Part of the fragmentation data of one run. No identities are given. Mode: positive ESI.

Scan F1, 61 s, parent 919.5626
<pre>
{919.561, 100}
{651.280, 8}
{623.279, 7}
{622.282, 18}
{604.266, 9}
{591.261, 13}
{579.294, 9}
{578.290, 14}
{564.270, 10}
{563.268, 14}
{549.250, 7}
{536.243, 16}
{535.239, 9}
{531.238, 7}
{519.233, 8}
{518.232, 26}
{507.276, 6}
{506.270, 10}
{492.250, 7}
{491.245, 9}
{477.266, 11}
{448.229, 10}
</pre>

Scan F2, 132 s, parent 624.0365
<pre>
{624.029, 4}
{622.027, 100}
{558.013, 9}
{541.001, 3}
{540.004, 17}
{478.978, 4}
{477.988, 5}
{475.993, 4}
{456.994, 6}
{455.988, 7}
{420.118, 3}
{393.969, 12}
{373.961, 3}
{353.947, 4}
{351.964, 3}
{331.955, 5}
{289.940, 4}
</pre>

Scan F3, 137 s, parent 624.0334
<pre>
{624.030, 7}
{622.029, 100}
{558.019, 7}
{541.004, 6}
{540.010, 12}
{477.992, 6}
{476.000, 5}
{457.981, 5}
{455.978, 5}
{415.964, 5}
{413.978, 7}
{393.967, 8}
{351.951, 5}
{337.115, 6}
{331.952, 13}
{289.942, 4}
{287.949, 7}
{269.935, 3}
</pre>

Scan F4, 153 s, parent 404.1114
<pre>
{404.111, 100}
{370.143, 7}
{369.136, 10}
{368.133, 54}
{238.107, 17}
{222.111, 11}
{221.101, 8}
{220.096, 27}
{204.101, 27}
{202.086, 52}
{192.102, 14}
{191.092, 8}
{190.086, 18}
{178.085, 11}
{174.090, 26}
{163.077, 7}
{161.082, 18}
{160.075, 9}
{150.091, 17}
{147.080, 10}
{121.064, 45}
{108.056, 9}
</pre>

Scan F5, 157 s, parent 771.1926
<pre>
{771.188, 9}
{404.107, 7}
{390.111, 17}
{389.119, 19}
{388.114, 100}
{387.103, 16}
{386.100, 81}
{382.147, 7}
{352.137, 39}
{278.043, 11}
{222.112, 15}
{220.096, 12}
{205.102, 6}
{204.102, 39}
{202.087, 8}
{186.091, 7}
{174.091, 6}
{163.078, 6}
{159.082, 6}
{148.997, 5}
{137.060, 9}
{121.065, 7}
</pre>

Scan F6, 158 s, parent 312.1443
<pre>
{312.145, 9}
{310.120, 3}
{223.115, 17}
{222.113, 100}
{205.106, 5}
{204.100, 10}
{174.092, 5}
{162.091, 20}
{160.075, 7}
{159.079, 5}
{150.091, 7}
{149.057, 6}
{148.067, 4}
{147.073, 5}
{145.063, 4}
{135.077, 6}
{131.073, 7}
{121.065, 58}
{105.035, 3}
</pre>

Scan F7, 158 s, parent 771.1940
<pre>
{771.196, 3}
{390.114, 13}
{389.118, 13}
{388.114, 100}
{387.104, 13}
{386.101, 70}
{353.143, 5}
{352.140, 34}
{280.041, 4}
{278.043, 17}
{222.113, 9}
{220.097, 8}
{206.117, 3}
{204.102, 28}
{202.087, 4}
{186.092, 8}
{178.992, 3}
{176.996, 5}
{160.077, 3}
{148.999, 4}
{137.060, 3}
{121.064, 9}
</pre>

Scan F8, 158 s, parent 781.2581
<pre>
{781.261, 12}
{399.182, 22}
{398.181, 83}
{397.166, 26}
{396.165, 73}
{391.116, 17}
{390.113, 55}
{389.118, 32}
{388.115, 100}
{386.102, 22}
{353.142, 16}
{352.138, 50}
{288.108, 23}
{242.065, 21}
{222.112, 82}
{205.108, 10}
{204.102, 81}
{202.086, 9}
{186.091, 19}
{130.050, 12}
{121.065, 26}
{113.022, 11}
</pre>

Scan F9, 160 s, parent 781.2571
<pre>
{781.263, 13}
{399.185, 15}
{398.181, 90}
{397.168, 22}
{396.165, 100}
{390.111, 15}
{388.114, 52}
{386.102, 14}
{353.147, 7}
{352.138, 24}
{289.111, 7}
{288.107, 16}
{242.066, 25}
{223.112, 8}
{222.113, 48}
{220.095, 10}
{206.118, 7}
{204.102, 43}
{202.087, 8}
{186.092, 11}
{130.050, 7}
{121.065, 19}
</pre>

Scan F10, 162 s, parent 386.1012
<pre>
{386.100, 99}
{352.140, 69}
{280.042, 13}
{278.043, 36}
{222.111, 30}
{220.096, 25}
{205.105, 12}
{204.102, 83}
{202.086, 51}
{192.101, 13}
{186.091, 38}
{176.995, 13}
{174.091, 27}
{162.091, 16}
{161.083, 18}
{160.076, 20}
{159.079, 22}
{147.080, 17}
{137.060, 14}
{135.044, 31}
{122.068, 13}
{121.065, 100}
</pre>

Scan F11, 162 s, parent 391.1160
<pre>
{391.117, 21}
{389.115, 66}
{388.111, 20}
{353.144, 36}
{352.139, 72}
{223.114, 14}
{222.112, 48}
{205.105, 19}
{204.101, 49}
{203.088, 15}
{202.086, 26}
{187.098, 25}
{186.092, 34}
{174.091, 13}
{173.092, 15}
{162.092, 17}
{161.084, 15}
{160.075, 18}
{159.078, 29}
{144.056, 17}
{122.066, 29}
{121.065, 100}
</pre>

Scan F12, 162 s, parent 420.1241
<pre>
{420.124, 47}
{418.126, 100}
{383.153, 18}
{382.149, 74}
{252.121, 23}
{236.126, 13}
{234.112, 10}
{222.111, 14}
{217.107, 7}
{216.102, 12}
{205.104, 11}
{204.102, 30}
{193.105, 8}
{192.102, 16}
{188.106, 12}
{175.097, 9}
{174.093, 6}
{164.108, 10}
{150.087, 8}
{147.080, 8}
{122.068, 8}
{121.065, 27}
</pre>

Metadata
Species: Cyanobacteria
Acquired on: maXis
Dataset: Cyanobacteria Plate 32 33 34
Tags: cyanobacterial extracts
